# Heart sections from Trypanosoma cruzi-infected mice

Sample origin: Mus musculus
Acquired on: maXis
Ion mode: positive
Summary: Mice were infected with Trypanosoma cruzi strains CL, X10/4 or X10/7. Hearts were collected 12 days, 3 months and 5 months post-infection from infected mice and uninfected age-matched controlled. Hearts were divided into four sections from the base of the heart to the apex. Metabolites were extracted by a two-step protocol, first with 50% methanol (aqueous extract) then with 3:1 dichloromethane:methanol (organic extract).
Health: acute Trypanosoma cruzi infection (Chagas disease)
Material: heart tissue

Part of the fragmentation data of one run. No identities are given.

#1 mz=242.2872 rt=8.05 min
strong (>30%): 242.2854
medium (5-30%): 93.0727 95.0084 103.0114 111.0584 129.0505 159.0978 161.0564 174.0925 183.0967 201.0811 207.1389 215.1344 226.1303
weak (<5%): 159.0719 176.0819

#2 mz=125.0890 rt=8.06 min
strong (>30%): 83.0636 125.0876
medium (5-30%): 80.0555 81.0449 82.0496 84.0504 85.0538 96.0687 107.0651

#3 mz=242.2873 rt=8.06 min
strong (>30%): 242.2887
medium (5-30%): 85.1072 95.0893 98.9876 115.0613 117.0488 129.0517 131.0322 145.0494 160.1700 162.0717 165.1351 186.0984
weak (<5%): 170.0724

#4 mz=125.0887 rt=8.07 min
strong (>30%): 83.0637 125.0904
medium (5-30%): 84.0589 96.0489 97.0802 107.0745 108.0828 110.0883 123.0595
weak (<5%): 84.0824 107.0467

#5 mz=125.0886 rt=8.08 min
strong (>30%): 83.0641 125.0879
medium (5-30%): 80.0517 84.0479 84.0576 84.0667 100.9586 107.0660 108.0673
weak (<5%): 97.0798

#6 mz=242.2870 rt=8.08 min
strong (>30%): 242.2883
medium (5-30%): 85.1057 99.0448 111.0442 113.0194 129.0481 147.0289 159.0604 174.0821 175.1044 199.1039 200.1248 214.1244 223.1712
weak (<5%): 149.1376

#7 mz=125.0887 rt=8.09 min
strong (>30%): 83.0649 107.0641 125.0887
medium (5-30%): 80.0470 82.0702 84.0543

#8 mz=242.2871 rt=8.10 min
strong (>30%): 242.2906
medium (5-30%): 96.0123 98.0646 106.0806 113.0197 115.0148 121.1061 131.0772 145.0503 170.0816 174.1054 225.0997

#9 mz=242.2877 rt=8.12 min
strong (>30%): 242.2873
medium (5-30%): 96.0838 113.0188 129.0478 133.0296 168.0602 169.1372 223.1648

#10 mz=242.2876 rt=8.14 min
strong (>30%): 242.2888
medium (5-30%): 79.0567 84.0867 85.1050 93.0748 111.0431 114.0228 121.1009 129.0464 145.0454 146.0734 158.0494 161.1128 198.1293 199.0980 223.1656 226.1140

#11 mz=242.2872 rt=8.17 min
strong (>30%): 242.2869
medium (5-30%): 85.1026 113.0202 129.0497 130.0503 159.0654 173.0958 173.1127 178.1624 183.1038 188.1001
weak (<5%): 95.0155

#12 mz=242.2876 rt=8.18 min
strong (>30%): 242.2880
medium (5-30%): 77.0118 95.0119 109.0797 113.0194 121.0946 125.0611 129.0487 130.0534 131.0309 137.0703 180.1428 185.0896 186.1085 187.1202 213.1120 221.0822 224.1337 226.1498
weak (<5%): 182.1553 199.1218

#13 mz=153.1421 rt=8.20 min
strong (>30%): 153.1427
medium (5-30%): 96.0844 109.0801 110.0735 114.0963 125.1110
weak (<5%): 94.0315 111.0966 123.0849 124.1020 143.9581

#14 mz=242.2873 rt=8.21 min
strong (>30%): 242.2884
medium (5-30%): 110.1091 129.0495 130.0686 131.0308 157.0669 167.0656 168.0625 172.0857 183.0704
weak (<5%): 95.0888 113.0202 186.1208

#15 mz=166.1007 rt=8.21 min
strong (>30%): 83.0647 124.0902
medium (5-30%): 84.0486 96.9440 97.0871 113.1053 122.1013 123.0781 123.0963 125.0920 126.0704 166.0980
weak (<5%): 80.0518 104.0525 109.0775 126.0970 134.0815 148.0882

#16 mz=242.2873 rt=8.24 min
strong (>30%): 242.2874
medium (5-30%): 79.0578 85.1104 113.0070 113.0218 129.0511 130.0487 131.0304 142.1636 174.0556 201.0808 214.1052
weak (<5%): 183.1025

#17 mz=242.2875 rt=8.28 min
strong (>30%): 242.2887
medium (5-30%): 81.0729 86.0961 92.0524 93.0770 95.0081 107.0676 129.0756 131.0356 136.0756 157.0788 160.0848 163.1143 169.0763 175.1101 187.0933 223.1678 225.1356

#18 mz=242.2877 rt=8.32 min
strong (>30%): 242.2882
medium (5-30%): 85.1053 95.0895 111.0381 113.0034 113.0215 115.0558 121.1002 123.0779 129.0495 131.0355 140.0729 145.0493 151.0719 153.0466 157.0589 208.0877 223.1712
weak (<5%): 215.0231

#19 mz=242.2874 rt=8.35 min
strong (>30%): 242.2866
medium (5-30%): 105.0473 113.0172 117.0578 129.0461 131.0296 172.0906
weak (<5%): 123.0851

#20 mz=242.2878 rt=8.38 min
strong (>30%): 242.2895
medium (5-30%): 113.0201 129.0508 199.2332 200.1388 202.0670 225.1209
weak (<5%): 116.0688

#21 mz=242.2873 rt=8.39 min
strong (>30%): 242.2893
medium (5-30%): 85.1069 113.0174 129.0526 145.1046 147.0385 163.1173 183.1238 188.1343 199.1422

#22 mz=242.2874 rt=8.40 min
strong (>30%): 242.2872
medium (5-30%): 95.0120 111.0732 122.0858 129.0579 130.0480 131.0281 134.1045 145.0421 147.0968 148.0486 148.0823 151.0337 161.0912 165.0845 214.0896 224.1302

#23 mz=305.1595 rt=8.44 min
strong (>30%): 305.1608
medium (5-30%): 84.0477 91.0616 133.1161 159.0599 161.0988 190.0971 204.0575 216.1267 225.0783 246.1184 252.1475 252.9123 288.1600 303.1371
weak (<5%): 176.0986

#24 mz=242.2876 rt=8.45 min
strong (>30%): 242.2867
medium (5-30%): 77.0078 83.0871 84.0473 129.0523 131.0338 132.0253 159.0667 176.0811 185.0464 200.1200 213.1079

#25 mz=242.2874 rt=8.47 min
strong (>30%): 242.2874
medium (5-30%): 85.1054 93.0444 94.0695 105.0597 111.0360 117.0687 129.0469 160.1030 161.1001 199.1123 201.1052 223.1667
weak (<5%): 145.0422

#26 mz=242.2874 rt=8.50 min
strong (>30%): 242.2887
medium (5-30%): 113.0202 113.0391 121.0345 129.0562 145.0434 160.1034 175.1013 184.0770 187.0963 198.1099 201.1168 213.1284 223.1649
weak (<5%): 78.0373 85.1050 119.9476 207.1353 227.1537

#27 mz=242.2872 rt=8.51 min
strong (>30%): 242.2875
medium (5-30%): 86.1007 95.0882 113.0164 115.0181 129.0504 133.0251 145.0438 149.0767 149.1039 157.0445 168.0477 176.1194 213.1185 223.1699
weak (<5%): 116.9105

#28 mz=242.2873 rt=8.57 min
strong (>30%): 242.2881
medium (5-30%): 75.0291 85.1047 118.0063 119.0637 127.0354 129.0491 130.0491 147.0441 159.0965 175.1254 179.0982 211.1021 227.1304

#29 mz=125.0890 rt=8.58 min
strong (>30%): 83.0631 125.0904
medium (5-30%): 80.0615 84.0583 107.0638

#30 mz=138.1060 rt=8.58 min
strong (>30%): 138.1079
medium (5-30%): 81.0700 96.0818 105.0513 111.0941 116.9744 122.0881
weak (<5%): 80.0501

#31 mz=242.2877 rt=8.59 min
strong (>30%): 242.2860
medium (5-30%): 120.0574 121.0395 129.0551 130.0603 131.0303 136.1023 160.0516 178.1484 183.0612 185.1088 188.1169 203.1014 212.1341 223.1245
weak (<5%): 82.0778 117.0746 118.0693 199.1526 213.1242

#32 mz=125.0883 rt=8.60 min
strong (>30%): 83.0646 107.0645 125.0894
medium (5-30%): 84.0586 84.0836 108.0619
weak (<5%): 91.0468 97.0792 109.0677 110.0650 123.0720

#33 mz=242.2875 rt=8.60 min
strong (>30%): 242.2866
medium (5-30%): 85.1064 101.0242 120.0286 123.0924 129.0532 147.0346 173.9238 198.1134
weak (<5%): 77.0090 109.0734 111.0400 114.0658 118.0457 145.0533 168.0572 226.2205

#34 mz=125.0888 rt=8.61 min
strong (>30%): 83.0644 125.0893
medium (5-30%): 84.0571 105.9591 107.0613 108.0642 108.0837
weak (<5%): 84.1126

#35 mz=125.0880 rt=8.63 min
strong (>30%): 83.0643 125.0897
medium (5-30%): 80.0545 82.0643 84.0497 84.0587 107.0638
weak (<5%): 85.0826 85.9362 108.0699

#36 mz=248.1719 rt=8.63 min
strong (>30%): 124.0899
medium (5-30%): 83.0639 96.0581 107.0644 121.0677 125.0811 145.1065 148.0901 163.0954 190.1015
weak (<5%): 91.0578 125.8772

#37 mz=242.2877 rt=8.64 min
strong (>30%): 242.2877
medium (5-30%): 81.0745 113.0233 119.0910 157.0800 162.0994 199.0987 225.1708 226.1321
weak (<5%): 86.1105 137.0837 201.1404 223.1597

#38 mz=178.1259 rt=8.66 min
strong (>30%): 91.0574 119.0534
medium (5-30%): 80.0530 92.0602 95.0769 106.0682 120.0970 121.0787 123.0867 134.0968 135.0620 136.0920 136.1191 138.1063 147.0941 149.1618 150.1239 151.1008 162.1056 178.1244
weak (<5%): 161.0943

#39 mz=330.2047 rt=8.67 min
strong (>30%): 83.0612 91.0595 124.0929 148.0897 165.1183
medium (5-30%): 83.0881 84.0656 132.0536 160.0570 172.1186 189.1113 207.1288 243.1192 251.1427 275.1604 296.3353 311.1948

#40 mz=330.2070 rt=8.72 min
strong (>30%): 83.0644 107.0617 124.0917 148.0892 165.1174 166.0982 207.1283
medium (5-30%): 81.0376 84.0485 92.0546 94.0813 106.0719 119.0607 123.0944 133.1079 147.0948 194.0718 205.1098 206.1185 245.1860 248.1608 282.1762

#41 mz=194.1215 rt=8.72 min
strong (>30%): 135.0457
medium (5-30%): 91.0594 107.0530 135.0862 153.0961 163.0902

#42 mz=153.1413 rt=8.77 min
strong (>30%): 153.1428
medium (5-30%): 96.0825 108.0578 111.0930 128.0518 136.0873

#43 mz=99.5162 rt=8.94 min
strong (>30%): 97.0126
medium (5-30%): 74.9413 88.0079 92.9516 98.0134
weak (<5%): 81.9917 83.9977 96.9791 97.0741

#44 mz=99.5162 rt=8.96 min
strong (>30%): 97.0141 98.0122
medium (5-30%): 74.9401 76.9389 87.9978 89.0074 92.9485 93.9614

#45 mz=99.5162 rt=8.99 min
strong (>30%): 74.9433 88.0080 97.0139
medium (5-30%): 92.9522

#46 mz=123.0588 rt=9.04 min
strong (>30%): 80.0533 123.0573
medium (5-30%): 75.9165 82.9341 84.0486 96.0381 97.0535 99.9490 101.9506 105.0472 105.0713 106.0324 119.0431
weak (<5%): 81.0564

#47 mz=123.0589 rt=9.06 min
strong (>30%): 80.0523 123.0585
medium (5-30%): 78.0394 78.9314 96.0492 116.9752
weak (<5%): 80.9326

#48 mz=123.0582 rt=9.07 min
strong (>30%): 80.0527 123.0592
medium (5-30%): 78.0383 79.0581

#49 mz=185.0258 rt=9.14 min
strong (>30%): 116.9743 120.9495 155.9868
medium (5-30%): 83.0635 86.9594 91.0605 93.9597 101.9521 107.0627 114.9565 119.9452 119.9631 124.0961 127.0078 135.0894 137.9753 138.0483 143.9631 148.0882 151.0087 172.9559 173.9956

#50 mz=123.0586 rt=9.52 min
strong (>30%): 80.0536 123.0591
medium (5-30%): 96.0487 109.9460
weak (<5%): 78.0388 95.0872 99.9544 108.9607 116.9515

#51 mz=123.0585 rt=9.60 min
strong (>30%): 80.0524 123.0597
medium (5-30%): 78.0394 96.0475 99.0099
weak (<5%): 78.9996 90.9383

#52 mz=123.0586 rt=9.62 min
strong (>30%): 80.0533 123.0584
medium (5-30%): 78.0392 81.0566 96.0500
weak (<5%): 79.0406 99.9522 105.0499

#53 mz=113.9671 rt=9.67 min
strong (>30%): 90.9512
medium (5-30%): 92.9573 108.9592

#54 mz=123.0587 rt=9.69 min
strong (>30%): 80.0532 123.0578
medium (5-30%): 96.0480
weak (<5%): 95.0888 106.0352

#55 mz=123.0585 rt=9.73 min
strong (>30%): 80.0535 123.0596
medium (5-30%): 78.0384 96.0494
weak (<5%): 79.0575 84.9644 93.0721 105.0532

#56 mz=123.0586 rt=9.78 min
strong (>30%): 80.0533 123.0582
medium (5-30%): 96.0479
weak (<5%): 78.0356 99.0055

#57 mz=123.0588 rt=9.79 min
strong (>30%): 80.0531 123.0584
medium (5-30%): 78.0406 96.0474 106.0334

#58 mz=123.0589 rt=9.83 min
strong (>30%): 80.0528 96.0459 123.0583
medium (5-30%): 78.0353 106.0353
weak (<5%): 79.0173 79.9806 98.9986 105.0467 108.0109

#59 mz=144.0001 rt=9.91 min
strong (>30%): 84.9642
medium (5-30%): 102.9633 117.9830 120.9817 122.0267 124.9914 138.9948

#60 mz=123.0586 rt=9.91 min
strong (>30%): 80.0530 123.0596
medium (5-30%): 83.0619 96.0461 106.0362 117.0092
weak (<5%): 78.0365

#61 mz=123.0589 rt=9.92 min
strong (>30%): 80.0537 123.0589
medium (5-30%): 78.0359 96.0503
weak (<5%): 79.0408 99.0076 108.9610

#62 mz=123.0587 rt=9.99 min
strong (>30%): 80.0535 123.0586
medium (5-30%): 78.0374 96.0485 106.0304

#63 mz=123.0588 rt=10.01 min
strong (>30%): 80.0546 123.0594
medium (5-30%): 78.0371 106.0314 111.0375
weak (<5%): 117.9620
